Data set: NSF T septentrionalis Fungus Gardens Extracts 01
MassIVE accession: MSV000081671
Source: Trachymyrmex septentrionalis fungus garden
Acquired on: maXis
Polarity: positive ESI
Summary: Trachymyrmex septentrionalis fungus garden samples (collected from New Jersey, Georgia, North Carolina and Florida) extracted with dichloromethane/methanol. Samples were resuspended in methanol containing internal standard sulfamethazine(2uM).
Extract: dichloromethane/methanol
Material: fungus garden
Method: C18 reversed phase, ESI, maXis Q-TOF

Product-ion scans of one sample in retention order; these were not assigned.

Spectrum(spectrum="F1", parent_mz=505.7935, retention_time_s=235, mass=[443.5262, 432.9380, 392.0160, 374.8349, 362.1826, 355.6710, 347.1645, 347.1080, 319.2172, 206.1268, 193.0790, 192.0422, 178.1630, 166.0884], h=[66, 80, 65, 65, 100, 78, 86, 83, 83, 80, 65, 72, 73, 87])

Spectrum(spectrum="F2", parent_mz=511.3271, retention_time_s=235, mass=[499.0081, 480.2635, 464.0261, 450.0807, 442.4834, 395.4810, 386.9728, 377.9820, 367.1587, 348.9971, 320.9925, 238.9591, 218.9295, 177.1125], h=[75, 57, 58, 54, 99, 90, 68, 73, 66, 64, 57, 68, 62, 100])

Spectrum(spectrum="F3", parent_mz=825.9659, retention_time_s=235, mass=[825.9744, 783.1415, 681.2140, 638.7593, 627.0308, 624.0416, 591.1214, 580.5079, 563.6536, 536.8513, 526.9471, 371.1195, 302.9525, 277.0341], h=[100, 9, 10, 16, 10, 9, 12, 13, 9, 9, 12, 10, 9, 10])

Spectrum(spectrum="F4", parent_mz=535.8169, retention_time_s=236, mass=[496.9685, 480.9680, 395.9806, 392.9044, 375.2115, 310.9674, 309.1910, 295.1025, 274.9035, 264.1513, 243.1188, 211.0357, 190.0688, 177.1078], h=[68, 72, 59, 64, 64, 71, 70, 60, 78, 80, 60, 72, 73, 100])

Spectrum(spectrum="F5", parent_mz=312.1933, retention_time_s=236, mass=[289.0494, 285.1095, 235.0394, 229.1207, 229.0392, 215.9128, 214.0925, 213.0918, 198.0736, 197.0569, 185.0957, 180.0584, 173.0606, 167.0823], h=[9, 8, 14, 11, 12, 10, 44, 100, 9, 9, 14, 18, 13, 13])

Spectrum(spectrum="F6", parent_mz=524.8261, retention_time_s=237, mass=[445.0647, 403.0026, 391.1870, 388.8948, 373.1342, 349.0029, 347.0284, 319.2056, 283.0330, 275.0839, 268.1598, 266.9878, 221.1356, 174.1438], h=[54, 47, 100, 56, 72, 49, 43, 57, 57, 53, 54, 46, 47, 52])

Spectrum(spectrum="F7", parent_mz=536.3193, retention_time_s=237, mass=[498.4771, 447.0672, 403.7176, 398.8933, 396.2140, 393.0353, 362.8902, 351.1827, 326.2121, 287.1420, 261.1317, 243.1149, 223.1446, 188.1137], h=[62, 59, 63, 64, 71, 56, 64, 66, 61, 89, 100, 52, 87, 55])

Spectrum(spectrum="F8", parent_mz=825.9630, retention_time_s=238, mass=[825.9672, 822.0081, 718.1229, 694.7755, 648.8839, 625.0549, 581.2565, 561.7538, 542.7722, 454.9036, 423.0182, 346.9238, 319.9374, 241.0681], h=[100, 6, 5, 5, 6, 7, 5, 5, 5, 5, 5, 5, 6, 5])

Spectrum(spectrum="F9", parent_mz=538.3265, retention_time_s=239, mass=[437.8906, 431.0181, 425.0005, 424.4731, 405.9012, 390.0289, 339.1548, 326.2041, 298.9683, 241.1589, 230.0986, 225.0492, 207.9791, 199.1130], h=[46, 51, 63, 52, 50, 58, 100, 55, 64, 50, 51, 73, 48, 59])

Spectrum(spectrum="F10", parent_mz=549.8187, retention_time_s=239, mass=[538.0137, 525.3007, 510.0951, 389.0378, 384.0202, 379.1746, 377.9582, 375.0077, 358.9706, 349.1765, 303.1459, 277.1408, 258.1153, 177.1085], h=[66, 72, 63, 82, 67, 77, 62, 81, 62, 100, 77, 78, 78, 66])

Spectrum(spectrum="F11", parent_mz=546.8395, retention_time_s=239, mass=[523.2657, 522.0040, 513.7751, 513.7213, 511.9715, 460.8533, 434.8901, 376.9952, 375.7477, 371.2227, 369.0443, 354.9341, 265.9586, 265.1589], h=[81, 100, 66, 60, 88, 72, 80, 62, 61, 85, 60, 60, 98, 60])

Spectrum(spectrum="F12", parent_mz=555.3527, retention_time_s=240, mass=[552.3090, 523.2723, 408.9205, 392.1689, 371.2681, 346.1022, 283.1770, 240.1144, 238.1610, 225.9552, 215.1441, 199.1323, 195.1206, 190.1187], h=[83, 78, 100, 53, 53, 52, 89, 52, 64, 56, 55, 53, 77, 77])

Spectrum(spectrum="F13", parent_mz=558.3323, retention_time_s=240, mass=[551.3262, 542.3575, 523.2857, 438.7311, 407.0524, 401.0124, 369.0493, 356.0637, 341.9803, 295.0159, 283.1515, 282.1459, 224.9356, 221.1433], h=[63, 94, 75, 88, 71, 68, 86, 64, 79, 61, 80, 71, 100, 69])

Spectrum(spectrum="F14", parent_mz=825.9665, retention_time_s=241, mass=[825.9673, 823.0100, 822.0120, 626.9723, 608.7939, 570.9601, 538.8358, 520.9110, 503.0920, 477.9149, 322.9814, 301.9088, 217.1116, 198.0029], h=[100, 7, 7, 9, 9, 8, 7, 9, 12, 7, 8, 10, 7, 16])

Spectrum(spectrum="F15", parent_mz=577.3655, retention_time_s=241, mass=[569.3127, 557.3060, 535.4498, 526.2858, 495.7954, 435.2111, 397.2413, 397.0137, 349.1826, 287.1476, 283.1712, 267.1836, 214.0181, 177.1145], h=[100, 77, 37, 37, 40, 37, 56, 41, 67, 42, 52, 41, 49, 58])

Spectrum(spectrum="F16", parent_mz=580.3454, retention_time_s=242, mass=[551.3074, 531.0070, 518.8987, 481.2572, 446.8410, 385.9637, 377.0320, 355.9447, 345.0861, 328.1964, 324.1386, 283.1675, 265.2041, 197.0529], h=[94, 71, 78, 63, 100, 77, 66, 61, 69, 72, 94, 72, 72, 76])

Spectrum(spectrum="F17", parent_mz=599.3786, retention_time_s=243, mass=[593.3595, 578.9743, 569.3329, 479.2398, 437.2303, 420.0613, 395.0465, 331.1753, 319.0887, 283.1749, 265.1656, 221.1377, 177.1185, 175.0926], h=[22, 28, 22, 29, 24, 23, 25, 32, 23, 33, 30, 100, 24, 22])

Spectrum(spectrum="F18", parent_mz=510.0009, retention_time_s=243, mass=[507.5070, 451.4915, 442.4856, 433.9427, 433.4802, 425.4634, 424.4786, 395.4836, 394.1900, 390.0332, 386.4651, 233.9699, 225.1706, 188.9881], h=[47, 69, 42, 35, 41, 34, 60, 100, 42, 38, 52, 37, 50, 35])

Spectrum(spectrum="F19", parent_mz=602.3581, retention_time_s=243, mass=[524.5018, 523.2728, 489.2245, 482.2661, 481.2717, 435.0790, 419.2184, 412.4152, 371.2338, 309.9684, 219.1243, 210.1115, 177.1107, 166.0922], h=[62, 59, 56, 89, 56, 58, 84, 61, 52, 62, 67, 59, 100, 72])

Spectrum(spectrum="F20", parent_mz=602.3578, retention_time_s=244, mass=[538.0113, 537.9532, 523.2943, 435.2217, 423.1829, 375.2221, 341.0632, 312.0153, 309.1941, 248.1392, 221.1328, 199.1240, 195.0644, 177.1145], h=[72, 70, 56, 85, 63, 56, 73, 53, 74, 55, 61, 74, 56, 100])

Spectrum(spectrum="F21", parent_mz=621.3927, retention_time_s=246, mass=[587.3058, 582.2321, 511.8493, 499.4924, 483.2475, 438.2068, 421.0684, 397.2735, 331.1667, 309.1900, 270.9709, 232.1282, 221.1382, 177.1042], h=[67, 59, 61, 59, 65, 90, 69, 64, 79, 85, 62, 59, 100, 70])

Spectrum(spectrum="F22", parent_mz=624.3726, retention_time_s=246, mass=[622.0327, 462.0407, 441.8806, 394.8997, 369.9604, 338.2108, 327.1997, 309.2035, 265.1737, 263.1437, 221.1417, 178.1145, 177.1131, 175.0856], h=[100, 17, 20, 18, 23, 19, 16, 16, 16, 19, 33, 25, 30, 18])

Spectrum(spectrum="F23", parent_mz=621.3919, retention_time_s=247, mass=[588.4788, 584.1752, 515.3109, 505.0055, 478.9633, 396.9116, 386.9893, 373.2412, 315.1372, 284.7751, 278.1535, 258.9184, 232.9259, 188.1016], h=[86, 69, 84, 76, 71, 88, 68, 100, 89, 95, 79, 98, 91, 84])

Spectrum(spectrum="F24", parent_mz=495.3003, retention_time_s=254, mass=[468.2406, 463.2464, 437.2377, 420.2069, 419.2224, 401.0653, 375.0404, 308.9031, 303.1571, 284.1325, 277.0684, 254.1368], h=[90, 100, 95, 84, 85, 96, 85, 77, 79, 79, 81, 81])

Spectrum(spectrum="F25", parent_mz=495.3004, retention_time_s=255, mass=[492.2741, 481.9126, 481.2601, 454.9305, 424.2140, 415.2426, 349.1833, 334.2299, 331.2242, 314.1466, 309.1861, 254.1390, 221.1310, 191.0652], h=[95, 86, 77, 82, 92, 86, 90, 82, 78, 94, 84, 100, 85, 78])

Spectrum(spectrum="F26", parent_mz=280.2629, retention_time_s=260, mass=[280.2637, 265.1472, 250.9440, 235.2122, 228.9961, 228.0974, 227.0701, 225.0894, 202.9813, 193.0885, 191.0912], h=[100, 5, 8, 13, 13, 11, 10, 14, 15, 18, 7])

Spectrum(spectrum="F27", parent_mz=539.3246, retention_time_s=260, mass=[525.2843, 507.4912, 489.4772, 481.2604, 462.2479, 446.1265, 409.1844, 391.8770, 388.0663, 353.0016, 352.1866, 340.1194, 270.1216, 244.1300], h=[75, 71, 66, 65, 64, 64, 56, 100, 59, 86, 69, 56, 66, 61])

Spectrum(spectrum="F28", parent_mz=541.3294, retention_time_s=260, mass=[539.6186, 489.5002, 481.2567, 463.2521, 437.2399, 430.9063, 395.4875, 386.4709, 364.8954, 330.9798, 247.0824, 235.0505, 210.1100, 177.1141], h=[60, 55, 56, 70, 100, 50, 50, 82, 52, 72, 52, 50, 58, 90])

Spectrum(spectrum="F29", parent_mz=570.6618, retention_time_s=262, mass=[535.2985, 488.5639, 481.2405, 464.2671, 426.7184, 358.1760, 353.1892, 303.1870, 283.1809, 233.1373, 188.0995, 182.0620, 179.1220, 177.1143], h=[49, 45, 43, 60, 41, 44, 54, 48, 50, 74, 100, 47, 44, 67])

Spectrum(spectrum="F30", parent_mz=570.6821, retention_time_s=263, mass=[525.2820, 523.1420, 519.4955, 482.2683, 428.0255, 393.2104, 365.9557, 349.1842, 342.8937, 283.1121, 239.1447, 188.1034, 177.1073, 166.0961], h=[73, 41, 46, 45, 54, 52, 54, 52, 46, 47, 50, 66, 100, 46])

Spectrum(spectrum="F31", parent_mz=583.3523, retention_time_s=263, mass=[569.3097, 529.1222, 525.2785, 484.7090, 437.2310, 400.4883, 287.1389, 221.1390, 217.0423, 210.1109, 191.1384, 188.1030, 177.1179, 177.0811], h=[42, 32, 35, 39, 30, 32, 46, 100, 35, 33, 34, 39, 32, 38])

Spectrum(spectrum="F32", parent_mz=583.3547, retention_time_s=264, mass=[523.2670, 522.0214, 501.9062, 481.4871, 481.2569, 408.9131, 393.2125, 327.1968, 327.0785, 309.1806, 227.0810, 222.1413, 221.1390, 177.1104], h=[71, 48, 51, 46, 37, 39, 57, 54, 46, 36, 51, 41, 100, 51])

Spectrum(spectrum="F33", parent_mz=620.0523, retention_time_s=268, mass=[571.3247, 513.1181, 495.8375, 490.0091, 480.8766, 447.7173, 437.2379, 327.2028, 319.9882, 308.1335, 284.1352, 283.1755, 210.1114, 191.0897], h=[77, 60, 76, 50, 58, 52, 84, 87, 53, 53, 49, 66, 100, 87])

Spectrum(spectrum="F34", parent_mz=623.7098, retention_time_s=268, mass=[622.0311, 573.0394, 498.4837, 486.8483, 475.9981, 463.2472, 455.1009, 414.2166, 402.7083, 255.2885, 254.2078, 223.1513, 177.1095, 166.0889], h=[100, 17, 9, 9, 8, 10, 13, 12, 11, 9, 9, 8, 15, 12])

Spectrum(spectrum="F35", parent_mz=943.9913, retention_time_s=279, mass=[943.9972, 922.0015, 846.3278, 831.7035, 825.9437, 738.8214, 709.0234, 619.3218, 596.4633, 581.8641, 498.4920, 480.4744, 424.9832, 424.4788], h=[100, 8, 6, 6, 6, 6, 7, 6, 6, 8, 8, 6, 6, 10])

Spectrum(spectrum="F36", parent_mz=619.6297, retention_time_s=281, mass=[614.3580, 567.2922, 525.9514, 392.2025, 377.2126, 309.1877, 276.1613, 254.1484, 232.1366, 196.0882, 188.1053, 183.0950, 177.1112, 174.0714], h=[36, 36, 39, 35, 37, 36, 40, 43, 34, 35, 47, 36, 100, 35])

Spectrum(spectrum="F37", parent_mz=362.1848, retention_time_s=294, mass=[351.1559, 337.0500, 321.0712, 314.0871, 303.1066, 285.0983, 267.0939, 257.1233, 248.1227, 221.0308, 207.0789, 203.0227, 189.0200, 185.0116], h=[9, 8, 9, 9, 29, 51, 24, 28, 30, 29, 27, 57, 8, 100])

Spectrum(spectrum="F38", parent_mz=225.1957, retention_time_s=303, mass=[225.1955, 209.0074, 208.0818], h=[100, 5, 9])

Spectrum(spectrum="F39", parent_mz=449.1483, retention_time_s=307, mass=[394.0900, 393.0856, 355.0306, 339.0314, 338.0287, 337.0235, 260.9915, 239.0485], h=[6, 42, 5, 5, 15, 100, 4, 5])

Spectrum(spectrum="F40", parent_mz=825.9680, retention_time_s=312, mass=[825.9627, 822.0170, 749.3553, 713.9737, 693.9841, 608.0026, 581.1013, 544.9510, 486.7971, 426.1573, 425.1577, 396.7641, 365.2783, 338.9583], h=[84, 37, 8, 7, 13, 11, 8, 8, 9, 21, 100, 7, 13, 8])

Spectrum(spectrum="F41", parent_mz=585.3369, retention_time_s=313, mass=[585.3367, 488.5758, 453.2962, 447.3041, 425.1570, 386.9790, 372.2165, 371.2195, 332.9163, 331.1851, 325.2229, 324.2127, 233.0759, 202.1076], h=[7, 8, 8, 7, 11, 7, 23, 100, 6, 10, 7, 40, 7, 45])

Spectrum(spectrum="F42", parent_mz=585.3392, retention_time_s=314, mass=[585.3310, 538.3264, 397.2269, 373.2286, 372.2190, 371.2193, 331.1966, 325.8280, 324.2166, 284.1814, 242.1451, 217.1207, 216.1227, 202.1059], h=[9, 7, 11, 9, 12, 100, 16, 7, 51, 7, 7, 8, 30, 28])

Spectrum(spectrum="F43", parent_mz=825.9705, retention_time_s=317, mass=[825.9669, 821.9964, 764.3074, 728.0531, 709.2207, 689.9382, 586.1805, 486.2849, 484.9740, 436.1214, 331.2287, 323.2188, 296.8575, 293.9977], h=[100, 8, 6, 6, 5, 5, 6, 7, 5, 6, 7, 5, 7, 7])

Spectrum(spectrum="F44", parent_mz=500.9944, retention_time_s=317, mass=[499.2519, 454.0105, 398.0518, 384.1944, 371.0488, 359.2788, 344.9740, 341.0826, 334.7308, 330.9286, 322.9316, 313.1360, 311.1618, 260.9026], h=[100, 5, 5, 5, 5, 6, 5, 6, 6, 5, 5, 5, 11, 9])

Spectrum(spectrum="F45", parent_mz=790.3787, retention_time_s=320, mass=[409.1618, 388.1830, 387.1797, 346.1223, 286.0946, 281.1006, 268.1262, 267.1223], h=[26, 23, 100, 5, 9, 4, 8, 41])

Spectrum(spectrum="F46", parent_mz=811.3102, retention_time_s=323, mass=[743.2349, 729.9744, 690.3742, 582.0624, 439.3181, 438.9399, 427.1394, 426.1375, 425.1320, 409.1565, 332.9455, 310.0817, 302.9864, 293.0519], h=[8, 8, 9, 8, 8, 9, 24, 48, 100, 19, 10, 10, 11, 9])

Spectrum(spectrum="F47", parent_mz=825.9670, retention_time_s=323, mass=[825.9759, 823.0230, 822.0161, 647.3988, 647.0102, 597.8944, 593.9874, 588.5477, 493.1469, 442.1682, 410.1816, 365.9598, 329.9450, 277.0557], h=[100, 12, 13, 8, 9, 8, 8, 7, 9, 8, 8, 7, 9, 10])

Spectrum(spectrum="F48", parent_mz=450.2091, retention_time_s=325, mass=[450.2140, 412.0521, 391.1883, 390.1890, 361.2406, 338.6535, 330.1703, 313.1109, 291.1529, 280.1820, 270.1442, 249.0849, 189.0659, 188.1423], h=[29, 9, 35, 100, 10, 12, 40, 9, 13, 9, 10, 11, 14, 29])

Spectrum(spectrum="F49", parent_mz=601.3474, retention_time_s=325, mass=[467.2645, 466.2499, 448.2393, 431.2363, 430.2386, 351.2673, 350.2669, 332.2532, 306.2545, 249.0607, 246.9192, 231.0512, 206.0271, 201.1033], h=[11, 27, 17, 10, 30, 14, 100, 9, 9, 15, 7, 8, 11, 8])

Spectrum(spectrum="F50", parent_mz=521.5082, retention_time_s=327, mass=[498.4927, 465.0756, 451.4890, 444.0465, 442.4835, 433.4745, 425.2074, 424.4762, 409.1656, 386.4737, 339.9770, 326.0594, 295.0172, 209.1366], h=[39, 36, 68, 34, 82, 49, 38, 100, 60, 34, 36, 34, 35, 40])

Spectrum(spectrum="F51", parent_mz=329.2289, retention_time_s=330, mass=[329.2296, 327.2807, 327.2067, 327.0787, 304.9853, 291.8749, 287.1198, 285.0899, 271.1919, 239.0704, 232.9710, 214.9341, 211.0325, 201.0647], h=[100, 9, 8, 11, 9, 11, 11, 12, 9, 7, 11, 9, 9, 14])

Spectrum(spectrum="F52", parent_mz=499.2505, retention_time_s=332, mass=[499.2528, 471.3224, 440.2950, 439.0264, 402.0831, 368.1076, 365.8033, 345.1272, 337.1654, 328.0869, 324.9629, 312.9521, 242.1136, 227.0310], h=[100, 6, 9, 6, 7, 6, 10, 9, 7, 7, 8, 8, 11, 10])

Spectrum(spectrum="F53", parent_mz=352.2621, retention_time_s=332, mass=[335.0860, 313.2062, 295.1913, 285.1545, 279.1606, 271.1845, 270.1831, 257.0659, 253.1522, 252.1368, 220.9747, 201.1554, 176.0187, 173.0487], h=[14, 11, 16, 17, 13, 20, 100, 11, 13, 11, 19, 17, 12, 11])

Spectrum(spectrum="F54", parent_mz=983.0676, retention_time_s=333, mass=[943.1188, 923.0071, 922.0081, 790.1818, 788.8860, 746.8616, 685.2141, 672.2230, 476.9414, 433.1671, 431.1689, 422.9887, 414.0005, 359.9554], h=[12, 31, 100, 12, 14, 14, 12, 18, 20, 12, 15, 16, 16, 16])

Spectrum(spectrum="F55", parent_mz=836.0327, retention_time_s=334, mass=[836.0389, 807.9958, 727.0660, 670.4225, 650.8362, 618.1616, 575.4031, 560.2734, 483.9414, 453.2032, 441.1869, 265.0040, 234.1516, 229.0803], h=[69, 100, 15, 15, 20, 22, 19, 16, 15, 19, 19, 18, 24, 16])

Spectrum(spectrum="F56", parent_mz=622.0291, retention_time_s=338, mass=[622.0311, 540.0068, 467.7067, 453.2161, 425.0439, 385.2121, 319.2766, 280.8189, 279.0363, 250.1893, 245.1518, 221.1397, 203.1415, 185.1316], h=[100, 24, 18, 23, 19, 21, 20, 25, 20, 19, 18, 16, 17, 61])

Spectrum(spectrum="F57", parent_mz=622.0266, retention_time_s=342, mass=[622.0299, 608.2247, 540.0034, 503.2153, 421.2518, 409.1590, 353.1865, 346.1276, 334.2483, 331.1495, 321.0269, 254.1590, 248.8031, 227.9320], h=[100, 10, 13, 8, 8, 13, 8, 12, 9, 8, 8, 8, 8, 11])

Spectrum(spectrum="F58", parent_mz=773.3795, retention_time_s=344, mass=[693.9872, 410.1693, 409.1779, 399.3101, 388.2001, 387.1908, 333.1306, 332.1420, 331.1306, 275.0639, 273.1138, 267.1359, 195.1389, 176.0201], h=[5, 4, 7, 4, 12, 54, 4, 11, 100, 11, 4, 4, 4, 4])

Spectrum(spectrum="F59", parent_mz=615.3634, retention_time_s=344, mass=[539.0228, 510.2915, 493.5583, 487.2868, 410.1989, 400.2413, 390.1132, 365.2779, 365.0829, 364.2845, 287.9490, 282.2731, 249.0646, 206.0193], h=[15, 15, 16, 34, 17, 19, 18, 18, 19, 100, 15, 15, 35, 17])

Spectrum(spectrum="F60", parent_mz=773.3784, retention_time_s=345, mass=[723.2029, 698.8323, 693.9821, 660.0306, 630.1522, 595.2729, 523.4769, 437.0368, 409.1757, 387.1912, 333.2180, 333.1346, 332.1314, 331.1340], h=[14, 15, 26, 17, 13, 21, 23, 14, 39, 86, 16, 17, 16, 100])

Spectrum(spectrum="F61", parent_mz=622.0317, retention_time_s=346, mass=[622.0269, 598.8526, 579.3465, 538.9747, 497.0474, 496.1027, 478.1980, 464.0974, 402.9380, 373.2102, 368.3387, 300.2596, 299.2566, 262.9376], h=[100, 13, 14, 19, 12, 14, 19, 19, 16, 13, 19, 22, 47, 16])

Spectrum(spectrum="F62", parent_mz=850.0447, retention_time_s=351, mass=[809.0018, 807.9982, 438.1968, 437.1925], h=[18, 100, 9, 36])

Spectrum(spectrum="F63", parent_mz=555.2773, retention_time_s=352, mass=[555.2772, 553.1945, 456.1348, 447.0046, 443.2333, 425.4724, 425.0099, 389.1728, 377.0323, 337.1036, 329.1761, 323.0655, 321.0546, 207.1154], h=[100, 6, 5, 5, 7, 7, 6, 6, 7, 7, 5, 8, 8, 5])

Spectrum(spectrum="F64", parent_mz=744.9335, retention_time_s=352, mass=[724.8688, 690.6292, 661.3801, 607.3043, 584.3296, 583.8541, 502.7952, 485.2690, 476.1450, 468.2448, 409.1742, 260.1603, 243.1458, 229.1828], h=[23, 21, 20, 33, 20, 26, 19, 100, 20, 33, 21, 37, 20, 20])

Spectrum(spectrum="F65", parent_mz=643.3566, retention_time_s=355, mass=[327.0888, 299.2571, 291.0742, 285.0495, 284.0501, 273.0640, 266.0435, 250.0661, 249.0620, 248.0302, 206.0207, 193.0977, 184.0360, 168.0609], h=[23, 13, 87, 13, 99, 38, 100, 12, 69, 65, 40, 80, 30, 13])

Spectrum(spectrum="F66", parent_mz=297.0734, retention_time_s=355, mass=[282.2708, 279.2430, 273.1011, 273.0774, 272.0691, 268.2587, 256.0704, 255.0801, 253.1427, 216.9935, 215.9757, 214.9940, 181.0982, 169.9681], h=[22, 12, 13, 15, 11, 26, 17, 24, 11, 10, 52, 100, 21, 20])

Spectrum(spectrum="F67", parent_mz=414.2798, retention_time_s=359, mass=[355.1241, 316.1771, 315.1722, 300.7575, 284.1830, 239.1308, 238.1299, 237.1272, 229.0454, 209.1309, 207.1175, 184.0708, 183.0771, 180.0851], h=[4, 6, 65, 4, 5, 4, 27, 100, 4, 8, 4, 4, 4, 5])

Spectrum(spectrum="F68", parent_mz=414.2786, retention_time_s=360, mass=[316.1777, 315.1746, 255.1419, 238.1296, 237.1275, 209.1317, 181.1030], h=[19, 59, 3, 21, 100, 6, 3])

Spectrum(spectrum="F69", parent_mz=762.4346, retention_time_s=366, mass=[741.4244, 697.3779, 675.4343, 661.6336, 657.1884, 633.1331, 619.3380, 607.2973, 579.9364, 522.2995, 520.2713, 503.2502, 449.2170, 371.6660], h=[20, 19, 25, 17, 17, 16, 16, 38, 21, 17, 100, 20, 16, 17])

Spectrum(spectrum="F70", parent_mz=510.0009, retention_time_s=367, mass=[508.3208, 507.3094, 481.1745, 473.1886, 433.4787, 432.8787, 404.2666, 395.4859, 386.9758, 365.1858, 353.2040, 316.8157, 237.1387, 211.0415], h=[36, 100, 15, 20, 21, 16, 16, 20, 22, 15, 17, 15, 16, 16])

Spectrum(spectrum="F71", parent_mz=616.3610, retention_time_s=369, mass=[607.3133, 589.2956, 579.3030, 534.8661, 508.2310, 493.2424, 394.1722, 376.1420, 349.1486, 301.1569, 247.1125, 244.1297, 227.1045, 211.1093], h=[38, 18, 15, 15, 28, 29, 17, 19, 20, 18, 20, 100, 52, 15])

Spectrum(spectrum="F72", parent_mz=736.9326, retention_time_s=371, mass=[716.8774, 608.3088, 607.3044, 486.2740, 485.2726, 469.2438, 468.2417, 394.1581, 382.2969, 371.1968, 354.1747, 260.1623, 242.1505, 226.1200], h=[23, 22, 71, 68, 100, 23, 57, 14, 43, 14, 27, 20, 35, 18])

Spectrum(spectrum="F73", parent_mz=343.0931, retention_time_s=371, mass=[273.1139, 263.0123, 262.0180, 261.0137, 243.9928, 243.0134, 234.0018, 233.0214, 165.9751], h=[3, 6, 13, 100, 4, 3, 5, 11, 3])

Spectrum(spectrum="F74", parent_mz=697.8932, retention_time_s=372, mass=[659.4349, 607.3114, 598.4346, 591.5324, 542.0294, 508.2313, 493.2281, 408.1933, 407.1952, 395.1370, 391.1681, 390.1700, 226.1183, 199.1496], h=[12, 11, 10, 12, 12, 12, 16, 13, 100, 11, 13, 24, 13, 12])

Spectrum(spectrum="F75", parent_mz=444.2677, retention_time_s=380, mass=[444.2672, 407.1826, 364.1891, 363.1932, 362.1886, 338.3158, 331.2152, 329.2146, 265.1305, 245.1213, 237.1277], h=[9, 4, 7, 29, 100, 3, 3, 3, 5, 12, 3])

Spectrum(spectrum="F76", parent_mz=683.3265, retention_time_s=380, mass=[683.3190, 663.3528, 631.1356, 621.1295, 591.2966, 557.6331, 468.5349, 407.1821, 407.0350, 385.1985, 378.9562, 321.2013, 300.1373, 216.0544], h=[100, 11, 11, 14, 11, 16, 11, 11, 11, 11, 13, 13, 12, 18])

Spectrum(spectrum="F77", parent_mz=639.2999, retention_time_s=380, mass=[639.3012, 595.2015, 538.9690, 488.4565, 435.2010, 427.7696, 391.1510, 372.1619, 367.0594, 325.2326, 313.1230, 279.0850, 267.1527, 175.1043], h=[100, 5, 6, 7, 8, 7, 10, 6, 6, 9, 6, 8, 6, 13])

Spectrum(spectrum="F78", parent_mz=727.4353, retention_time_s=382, mass=[727.4359, 710.9493, 709.9147, 678.3930, 677.9105, 670.8771, 606.3290, 562.8539, 537.3038, 536.7997, 467.2643, 382.2965, 354.1764, 226.1177], h=[33, 32, 42, 36, 37, 44, 52, 75, 43, 39, 69, 61, 78, 100])

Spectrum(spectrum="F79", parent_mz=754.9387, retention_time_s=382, mass=[752.9934, 748.3922, 713.9614, 711.9557, 692.2257, 619.3633, 607.3120, 596.8563, 520.2742, 503.2447, 433.2174, 316.8824, 295.1714, 226.1135], h=[21, 24, 69, 100, 21, 27, 24, 22, 71, 37, 19, 20, 36, 18])

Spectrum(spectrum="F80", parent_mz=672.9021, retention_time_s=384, mass=[635.2687, 608.3247, 607.3058, 579.3059, 575.5004, 493.2273, 478.3720, 475.1748, 357.2162, 340.1825, 243.1342, 242.1545, 226.1185, 196.1376], h=[21, 35, 49, 27, 51, 19, 20, 23, 100, 44, 33, 26, 52, 21])

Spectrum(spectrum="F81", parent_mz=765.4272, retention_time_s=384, mass=[765.4278, 742.9306, 729.1884, 722.0041, 686.3766, 634.9791, 575.7729, 575.2956, 567.2672, 542.2571, 520.2794, 518.3655, 487.2458, 233.1317], h=[100, 48, 39, 39, 44, 41, 61, 46, 50, 40, 38, 67, 44, 40])

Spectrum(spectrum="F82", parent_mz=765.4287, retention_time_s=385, mass=[765.4196, 740.7642, 722.0251, 685.8760, 667.7151, 574.7746, 573.5768, 555.4357, 520.2772, 519.3561, 518.3488, 407.1922, 394.1609, 226.1176], h=[100, 24, 22, 20, 20, 30, 24, 24, 40, 20, 21, 41, 20, 45])

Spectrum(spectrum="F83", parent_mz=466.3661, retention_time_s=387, mass=[466.3596, 449.3480, 432.2380, 369.2671, 368.2659, 367.2628, 365.1715, 362.1649, 335.8459, 293.1780, 284.1770, 263.0963, 202.8442, 191.1395], h=[4, 5, 6, 17, 33, 100, 4, 5, 4, 7, 6, 4, 6, 5])

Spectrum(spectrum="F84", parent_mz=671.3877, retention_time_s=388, mass=[506.1296, 493.2399, 327.0903, 291.0757, 284.0475, 273.0968, 273.0653, 266.0381, 249.0642, 248.0383, 206.0237, 193.1440, 184.0349, 168.0668], h=[17, 17, 18, 100, 17, 29, 22, 38, 97, 21, 36, 27, 22, 23])

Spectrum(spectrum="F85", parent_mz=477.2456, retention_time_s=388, mass=[477.2439, 431.3713, 411.2304, 398.1796, 397.1817, 335.1858, 326.1585, 317.0377, 302.0948, 293.1765, 289.1219, 253.1112, 239.1219, 164.9817], h=[100, 7, 10, 15, 61, 10, 8, 7, 8, 8, 12, 9, 9, 8])

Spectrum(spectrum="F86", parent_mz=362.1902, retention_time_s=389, mass=[362.1899, 331.1794, 323.2437, 282.1924, 256.1036, 246.1317, 244.1123, 241.0435, 231.1070, 217.0872, 208.9852, 193.0974, 191.0314, 166.8618], h=[100, 6, 4, 4, 6, 7, 11, 5, 7, 13, 4, 5, 4, 4])

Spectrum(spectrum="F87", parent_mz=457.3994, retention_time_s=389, mass=[457.3998, 418.2428, 400.3284, 399.3306, 398.3240, 397.1320, 380.3190, 354.3332, 338.0952, 334.3035, 315.1859, 292.2600, 265.2637, 184.1679], h=[100, 6, 5, 7, 47, 6, 32, 8, 6, 10, 5, 5, 5, 5])

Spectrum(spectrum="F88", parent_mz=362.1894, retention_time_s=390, mass=[362.1900, 327.1791, 286.0668, 285.2345, 285.1145, 271.1385, 247.1006, 245.1254, 244.1118, 230.0938, 229.0867, 217.0914, 201.0735, 167.0689], h=[100, 5, 5, 5, 5, 7, 4, 6, 12, 6, 6, 8, 7, 5])

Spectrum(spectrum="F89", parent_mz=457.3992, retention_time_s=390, mass=[457.3991, 455.3368, 439.3189, 399.3282, 398.3261, 381.3215, 380.3115, 375.0215, 354.3401, 344.8351, 300.3092, 254.9334, 247.2327, 242.2200], h=[100, 5, 5, 26, 69, 13, 22, 5, 7, 6, 8, 7, 6, 6])

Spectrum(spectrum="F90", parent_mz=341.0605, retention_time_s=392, mass=[339.2261, 317.2194, 283.1516, 255.1201, 252.0872, 251.0696, 233.0902, 233.0577, 223.0782, 196.0850, 195.0808, 184.8301, 178.0722, 177.0716], h=[12, 13, 13, 11, 20, 47, 12, 27, 100, 12, 64, 12, 14, 12])

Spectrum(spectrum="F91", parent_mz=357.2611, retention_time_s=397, mass=[357.2596, 355.2795, 348.2764, 342.2384, 311.2389, 279.2436, 262.8996, 255.2128, 251.0830, 240.0902, 232.0261, 217.0995, 209.1297, 178.9930], h=[100, 9, 6, 4, 5, 3, 6, 5, 5, 8, 8, 5, 6, 6])
